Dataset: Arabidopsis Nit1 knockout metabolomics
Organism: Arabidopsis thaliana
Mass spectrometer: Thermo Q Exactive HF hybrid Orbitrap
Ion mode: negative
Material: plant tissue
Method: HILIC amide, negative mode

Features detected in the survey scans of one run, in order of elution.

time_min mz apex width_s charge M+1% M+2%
4.05 185.865 3.0e5 38 - - -
4.05 171.042 2.9e5 5 - - -
4.08 322.094 2.7e6 6 1 17 -
4.08 347.099 2.6e6 14 1 15 3
4.08 146.938 9.1e5 41 - - -
4.08 385.090 7.6e5 8 1 16 -
4.08 335.074 6.2e5 7 1 13 -
4.08 133.050 6.2e5 4 - - -
4.08 102.948 3.3e5 41 - - -
4.08 308.055 3.2e5 7 - - -
4.09 272.078 6.0e5 17 - - -
4.12 350.037 1.2e6 11 1 12 -
4.12 133.050 9.2e5 6 1 6 -
4.13 132.867 1.3e6 4 - - -
4.13 387.167 1.0e6 17 1 19 4
4.13 377.100 4.7e5 7 1 24 44
4.14 404.120 6.7e5 6 1 15 -
4.14 111.008 6.2e5 5 - - -
4.14 424.147 3.1e5 6 1 18 -
4.16 132.867 1.3e6 3 - - -
4.16 85.028 6.5e5 4 - - -
4.16 140.985 3.9e5 3 - - -
4.17 91.002 2.1e6 18 - - -
4.17 417.141 9.6e5 7 1 17 -
4.17 151.003 4.5e5 11 - - -
4.18 101.023 8.1e5 3 - - -
4.18 189.076 5.9e5 5 1 12 -
4.19 160.841 1.8e6 24 - - -
4.19 162.838 1.5e6 9 - - -
4.19 353.859 8.4e5 4 1 9 30
4.19 351.862 8.4e5 5 - - -
4.19 315.885 6.5e5 7 - - -
4.19 140.985 5.7e5 5 - - -
4.19 164.835 4.8e5 24 - - -
4.19 263.060 3.3e5 4 - - -
4.20 71.013 3.3e6 2 - - -
4.20 134.864 1.3e6 23 - - -
4.20 361.151 1.1e6 11 - - -
4.20 292.031 1.0e6 19 1 13 5
4.20 323.018 6.6e5 6 - - -
4.20 227.019 6.1e5 11 - - -
4.20 281.052 4.6e5 15 1 10 -
4.20 317.882 4.2e5 5 - - -
4.20 211.028 3.6e5 4 - - -
4.20 333.083 3.2e5 9 - - -
4.21 243.051 1.8e6 11 - - -
4.21 217.071 9.9e5 5 1 14 -
4.21 132.867 1.7e6 7 - - -
4.21 115.003 1.6e6 17 1 6 -
4.21 169.013 3.7e5 11 - - -
4.21 581.189 3.0e5 6 - - -
4.22 136.862 4.7e5 25 - - -
4.22 124.987 4.7e5 3 - - -
4.22 281.070 2.8e5 4 - - -
4.23 112.011 7.6e5 3 - - -
4.23 254.030 3.6e5 8 - - -
4.23 254.028 3.2e5 4 - - -
4.23 253.943 2.8e5 9 - - -
4.24 122.975 4.0e6 7 - - -
4.24 223.046 2.7e6 7 1 9 -
4.24 83.013 2.1e6 5 - - -
4.24 177.040 1.8e6 8 1 8 -
4.24 117.018 1.6e6 8 - - -
4.24 100.003 1.5e6 24 - - -
4.24 159.029 1.4e6 7 1 8 -
4.24 229.000 1.1e6 10 - - -
4.24 469.081 7.9e5 6 1 23 -
4.24 377.054 6.5e5 6 - - -
4.24 418.135 4.7e5 6 - - -
4.24 172.967 4.6e5 3 - - -
4.24 227.009 3.8e5 5 - - -
4.24 254.000 3.4e5 19 - - -
4.24 85.028 4.3e6 2 - - -
4.24 116.927 5.4e5 31 - - -
4.24 351.057 4.3e5 7 - - -
4.24 172.999 4.3e5 5 - - -
4.26 213.078 4.3e5 35 - - -
4.27 348.029 4.0e6 9 1 22 -
4.27 228.051 3.5e6 7 - - -
4.27 183.999 2.4e6 7 1 7 -
4.27 391.033 1.8e6 6 1 19 -
4.27 208.985 1.7e6 9 - - -
4.27 256.020 1.3e6 17 - - -
4.27 112.011 9.9e5 9 - - -
4.27 124.987 8.0e5 7 - - -
4.27 390.037 5.6e5 3 - - -
4.27 140.009 5.5e5 7 - - -
4.27 275.041 5.4e5 7 - - -
4.27 210.983 5.2e5 13 - - -
4.27 155.009 3.8e5 7 - - -
4.27 321.100 3.4e5 9 - - -
4.27 309.102 3.1e5 2 - - -
4.27 297.099 3.0e5 2 - - -
4.27 166.995 2.9e5 4 - - -
4.27 88.987 2.8e5 11 - - -
4.27 140.985 2.8e5 4 - - -
4.27 213.017 2.7e5 7 - - -
4.27 83.013 2.7e6 4 1 6 -
4.27 383.047 2.6e6 9 - - -
4.27 127.003 5.8e5 12 - - -
